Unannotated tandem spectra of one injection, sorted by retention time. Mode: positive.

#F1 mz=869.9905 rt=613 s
m/z | abundance
88.1134 | 100
89.1162 | 33
599.5051 | 21
572.5760 | 17
88.0769 | 15
589.5148 | 14
575.5101 | 12
577.5215 | 9
782.5661 | 7
851.7474 | 7
601.5138 | 7
571.4697 | 7
561.4922 | 7
591.5265 | 7
587.5286 | 6
582.5416 | 6
587.5027 | 6
587.4904 | 5
852.7203 | 5
851.7772 | 5
537.4944 | 4
543.4963 | 4

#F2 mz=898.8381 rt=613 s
m/z | abundance
599.5021 | 100
881.7591 | 95
601.5174 | 88
603.5334 | 81
625.5189 | 41
575.5038 | 34
597.4882 | 33
863.7507 | 19
577.5199 | 18
339.2903 | 14
261.2217 | 13
549.4891 | 11
627.5366 | 8
337.2746 | 6
243.2113 | 6
263.2379 | 6
895.9107 | 5
265.2531 | 5

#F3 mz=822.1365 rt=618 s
m/z | abundance
549.4870 | 100
523.4723 | 69
577.5171 | 58
551.5023 | 35
521.4588 | 7
605.5504 | 5

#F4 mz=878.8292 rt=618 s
m/z | abundance
579.5215 | 100
604.5290 | 78
578.5145 | 72
577.5106 | 68
580.5283 | 64
605.5323 | 63
603.5273 | 54
581.5324 | 38
576.5081 | 27
861.7702 | 27
602.5211 | 21
606.5467 | 12
607.5469 | 8
575.5042 | 5
843.7648 | 4

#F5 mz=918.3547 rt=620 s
m/z | abundance
613.8906 | 100
918.3503 | 85
612.8861 | 24
614.8981 | 24

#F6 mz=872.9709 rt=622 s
m/z | abundance
575.5006 | 100
599.5018 | 84
577.5168 | 45
855.7380 | 41
573.4858 | 40
601.5171 | 16
551.5032 | 7
837.7249 | 5
313.2696 | 4

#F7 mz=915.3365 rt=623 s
m/z | abundance
915.3331 | 100
611.8781 | 39
610.8721 | 35
612.8846 | 24
613.8898 | 9
609.8644 | 3
896.8691 | 2

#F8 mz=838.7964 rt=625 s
m/z | abundance
565.5109 | 100
564.5074 | 71
538.4886 | 52
539.4938 | 49
579.5251 | 43
578.5242 | 31
537.4858 | 25
523.4728 | 24
553.5072 | 23
551.4960 | 22
593.5468 | 19
563.5024 | 19
552.5065 | 19
550.4940 | 13
567.5248 | 10
566.5247 | 8
577.5212 | 8
581.5410 | 7
592.5422 | 6
536.4771 | 5
524.4799 | 5
580.5407 | 4
549.4909 | 4

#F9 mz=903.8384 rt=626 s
m/z | abundance
604.5326 | 100
603.5266 | 93
886.7856 | 74
602.5195 | 72
605.5430 | 70
606.5482 | 69
601.5126 | 51
630.5486 | 30
629.5432 | 30
607.5594 | 28
579.5259 | 27
608.5616 | 22
578.5208 | 19
600.5045 | 19
580.5284 | 17
868.7761 | 12
628.5394 | 11
577.5158 | 9
553.5096 | 8
574.4916 | 7
554.5152 | 6
552.5040 | 6
59.0630 | 5
599.5011 | 5
340.2933 | 5
627.5349 | 5
900.9195 | 4

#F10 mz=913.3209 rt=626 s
m/z | abundance
591.5343 | 100
913.3256 | 73
894.8561 | 63
905.7529 | 60
895.7859 | 36
613.5169 | 24
592.5396 | 22
625.5238 | 21
630.6182 | 21
608.8616 | 20
609.8618 | 19
264.2667 | 17
610.8750 | 16
611.8809 | 15
614.6200 | 15
614.5284 | 15
599.5037 | 10
895.8923 | 10
615.5204 | 10
626.5217 | 9
612.8862 | 9
565.5221 | 9
589.5180 | 7
203.1812 | 6
269.2253 | 6
639.5299 | 6
339.2831 | 6
615.5538 | 6

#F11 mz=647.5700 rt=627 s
m/z | abundance
647.5690 | 100
369.3495 | 18
367.3312 | 14
365.3203 | 6
359.3008 | 5
213.1644 | 3
367.3501 | 3
81.0742 | 2
175.1522 | 2
369.3762 | 2
161.1343 | 2
159.1196 | 2
147.1161 | 2
535.4501 | 2
255.2166 | 2
371.2885 | 1

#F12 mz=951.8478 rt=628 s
m/z | abundance
606.5510 | 100
605.5490 | 51
650.5236 | 29
934.7921 | 20
652.5350 | 19
649.5216 | 13
628.5377 | 12
651.5269 | 12
604.5359 | 9
603.5289 | 7
630.5508 | 7
116.1438 | 6
933.8812 | 5
341.3054 | 5
311.2353 | 5
627.5400 | 4
948.8208 | 4

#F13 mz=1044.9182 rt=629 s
m/z | abundance
370.3562 | 100
578.5348 | 97
369.3517 | 93
212.1435 | 64
882.7596 | 62
603.5457 | 60
675.5984 | 45
1027.0020 | 44
856.7424 | 41
855.7330 | 41
604.5416 | 34
1003.7214 | 33
963.6748 | 32
371.3539 | 22
984.7563 | 22
984.7829 | 22
186.1065 | 19
185.1623 | 19
893.8282 | 17
577.5253 | 17
1027.7416 | 11
88.1105 | 10
195.1262 | 10
100.1118 | 7
212.1898 | 5

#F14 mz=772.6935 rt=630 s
m/z | abundance
772.6983 | 100
100.1138 | 22
344.1974 | 6
343.1928 | 4
184.0724 | 3
370.3642 | 2

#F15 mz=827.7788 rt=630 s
m/z | abundance
827.7808 | 100
553.5092 | 44
554.5153 | 34
552.5048 | 23
524.4736 | 6
582.5395 | 6
525.4774 | 5
551.5046 | 5
581.5415 | 4
526.4760 | 3
525.4926 | 2

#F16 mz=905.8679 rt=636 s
m/z | abundance
606.5486 | 100
605.5433 | 98
604.5349 | 87
603.5275 | 67
608.5627 | 59
607.5589 | 57
576.5065 | 28
632.5682 | 27
602.5239 | 27
888.8038 | 20
575.5045 | 15
631.5637 | 14
601.5189 | 7
580.5309 | 5
578.5204 | 4
579.5262 | 4

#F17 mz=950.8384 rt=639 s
m/z | abundance
950.8329 | 100
651.5535 | 21
577.5179 | 16
677.5739 | 12
605.5472 | 2
629.5498 | 2
653.5454 | 2
267.2685 | 2
627.5351 | 1
649.5349 | 1
603.5295 | 1
933.8010 | 1
102.1288 | 1
601.5164 | 1
579.5353 | 1

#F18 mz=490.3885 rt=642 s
m/z | abundance
490.3951 | 100
100.1135 | 71
83.0868 | 8
370.3629 | 7
391.2884 | 5
88.1119 | 4
370.3511 | 3

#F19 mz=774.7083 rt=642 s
m/z | abundance
774.7097 | 100
100.1116 | 24
184.0720 | 7
346.2153 | 5
345.2082 | 5
184.0807 | 4
369.3617 | 4
83.0880 | 3
370.3443 | 1

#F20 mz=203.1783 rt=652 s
m/z | abundance
203.1815 | 100
143.0368 | 82
102.1348 | 69
102.0918 | 66
83.0003 | 61
143.0551 | 56
101.0076 | 24
161.0981 | 20
57.0375 | 12
128.0635 | 12
79.0600 | 9
91.0535 | 5

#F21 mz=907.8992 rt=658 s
m/z | abundance
606.5532 | 100
608.5681 | 80
605.5497 | 63
607.5651 | 44
634.5853 | 35
578.5233 | 30
577.5183 | 17
633.5817 | 16
550.4929 | 7
662.6143 | 6
549.4859 | 5
636.5981 | 5
580.5373 | 5

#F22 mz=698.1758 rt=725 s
m/z | abundance
638.1577 | 100
698.1789 | 61
594.1683 | 17
521.1385 | 12
656.1683 | 6

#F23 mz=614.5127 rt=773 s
m/z | abundance
614.5150 | 100
100.1124 | 22
579.3724 | 8
563.3458 | 5
281.0146 | 5
597.3879 | 3
597.4600 | 2
295.0315 | 2
309.0462 | 1
266.9987 | 1
579.5372 | 1
549.3293 | 1
252.9850 | 1
83.0860 | 1

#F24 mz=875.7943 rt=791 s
m/z | abundance
875.7883 | 100
602.5206 | 18
576.5065 | 16
578.5214 | 14
575.5027 | 9
601.5185 | 8
577.5170 | 7
858.7581 | 3
788.6107 | 3
604.5380 | 2
603.5390 | 1

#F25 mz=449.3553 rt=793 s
m/z | abundance
59.0631 | 100
350.3417 | 21
407.2285 | 11
366.2152 | 6
405.0118 | 5
366.1727 | 4

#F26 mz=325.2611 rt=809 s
m/z | abundance
88.1132 | 100
325.2609 | 70
238.1557 | 18
264.9883 | 18
223.1074 | 14
283.1794 | 12
242.1864 | 10
181.0598 | 7
308.2598 | 7
84.0826 | 7
208.1691 | 6
266.1883 | 5
283.1462 | 5
308.1665 | 5
127.0881 | 5
242.1505 | 5
196.1466 | 5
199.1461 | 4
224.1750 | 4

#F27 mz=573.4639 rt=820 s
m/z | abundance
573.4683 | 100
59.0635 | 22
513.1803 | 4
437.2081 | 2
556.4217 | 2
261.1055 | 1
455.2286 | 1
253.9896 | 1

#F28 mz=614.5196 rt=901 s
m/z | abundance
614.5164 | 100
100.1127 | 22
579.3758 | 7
563.3460 | 6
281.0145 | 5
597.3867 | 3
597.4605 | 2
549.3234 | 2
579.5318 | 2
267.0011 | 2
252.9812 | 1
555.1579 | 1
309.0469 | 1
551.3098 | 1
83.0869 | 1
295.0271 | 1

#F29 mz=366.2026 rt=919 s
m/z | abundance
279.0933 | 100
88.1131 | 49
366.2003 | 36
201.0456 | 12

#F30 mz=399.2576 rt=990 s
m/z | abundance
399.2527 | 100
338.9679 | 89
256.9649 | 27
381.3145 | 23
299.1630 | 14
88.1133 | 12
199.0722 | 8
339.1500 | 6
173.0978 | 5
312.1903 | 5
102.1287 | 5
380.9166 | 4
100.1137 | 4
362.9124 | 4

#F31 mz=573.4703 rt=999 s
m/z | abundance
573.4658 | 100
59.0632 | 23
513.2312 | 2
490.2783 | 1

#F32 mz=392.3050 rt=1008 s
m/z | abundance
149.0234 | 100
150.0267 | 50
167.0340 | 13
280.1629 | 8
168.0372 | 6

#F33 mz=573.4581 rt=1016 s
m/z | abundance
573.4649 | 100
59.0625 | 22
513.1752 | 3
455.2172 | 3

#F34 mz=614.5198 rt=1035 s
m/z | abundance
614.5144 | 100
100.1127 | 22
579.3745 | 8
563.3447 | 6
281.0163 | 6
597.3807 | 4
597.4604 | 2
295.0291 | 2
267.0011 | 1
309.0450 | 1
549.3281 | 1
252.9796 | 1
83.0876 | 1
551.3165 | 1
238.9715 | 1

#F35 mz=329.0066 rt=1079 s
m/z | abundance
329.0058 | 100
98.9853 | 85
174.9918 | 45
252.9954 | 39
250.9977 | 22
176.9872 | 20
312.1511 | 7
268.9734 | 4
100.1145 | 4
80.9744 | 4

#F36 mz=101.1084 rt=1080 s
m/z | abundance
101.1117 | 100
84.0912 | 29
59.0632 | 29
56.0604 | 19
55.0572 | 13
83.0897 | 4
60.0472 | 2

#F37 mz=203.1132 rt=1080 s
m/z | abundance
82.9993 | 100
143.0537 | 87
101.0089 | 70
203.1149 | 35
143.0181 | 14
128.9487 | 7

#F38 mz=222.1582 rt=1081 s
m/z | abundance
180.9796 | 100
222.1595 | 74
204.1350 | 42
98.9754 | 34
140.0031 | 25
163.0809 | 23
102.9705 | 21
135.0487 | 18
119.0439 | 14
180.1120 | 14
163.0394 | 13
161.9657 | 13
204.0818 | 12
163.0301 | 11
101.9746 | 11
180.0784 | 10
177.1321 | 10
59.0622 | 10
82.9982 | 10
142.0335 | 9
138.0721 | 9
58.0675 | 6
121.9676 | 6
81.0704 | 5

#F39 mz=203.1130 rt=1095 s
m/z | abundance
143.0549 | 100
82.9994 | 92
101.0090 | 83
203.1094 | 33
143.0197 | 18
142.0352 | 8
161.1081 | 6
162.0266 | 6
162.0013 | 5
186.1381 | 4
102.9713 | 4
128.9542 | 4

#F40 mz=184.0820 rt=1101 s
m/z | abundance
82.9996 | 100
124.0240 | 76
143.0558 | 66
101.1080 | 65
101.0087 | 49
184.0801 | 35
84.0834 | 25
143.0211 | 13
59.0622 | 9
101.9498 | 8
127.0917 | 6
125.1105 | 5
142.1335 | 5
100.1181 | 4

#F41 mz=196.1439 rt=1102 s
m/z | abundance
113.9513 | 100
154.9766 | 98
196.1455 | 84
112.0510 | 36
154.0940 | 25
179.0912 | 21
69.9638 | 18
137.0674 | 10
71.9423 | 10
137.1042 | 8
84.0830 | 7
161.0795 | 5
131.9626 | 4
73.0272 | 4

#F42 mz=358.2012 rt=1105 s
m/z | abundance
256.9641 | 100
341.0929 | 78
358.1992 | 14
297.9885 | 5
98.9765 | 4

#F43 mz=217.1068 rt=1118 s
m/z | abundance
217.1040 | 100
98.9756 | 74
158.0103 | 28
157.0210 | 26
118.0880 | 13
155.0674 | 9
114.9172 | 8
199.1240 | 6
54.9906 | 6
173.0785 | 5
115.9659 | 5
71.9521 | 4
158.9886 | 4
111.0389 | 4
180.9799 | 3
175.9844 | 3
97.9901 | 3

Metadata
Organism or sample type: Homo sapiens
This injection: material: plasma; treatment: peak exercise; method: reversed-phase LC-MS, positive mode, QTOF; clinical group: scleroderma, low risk of PAH
Study: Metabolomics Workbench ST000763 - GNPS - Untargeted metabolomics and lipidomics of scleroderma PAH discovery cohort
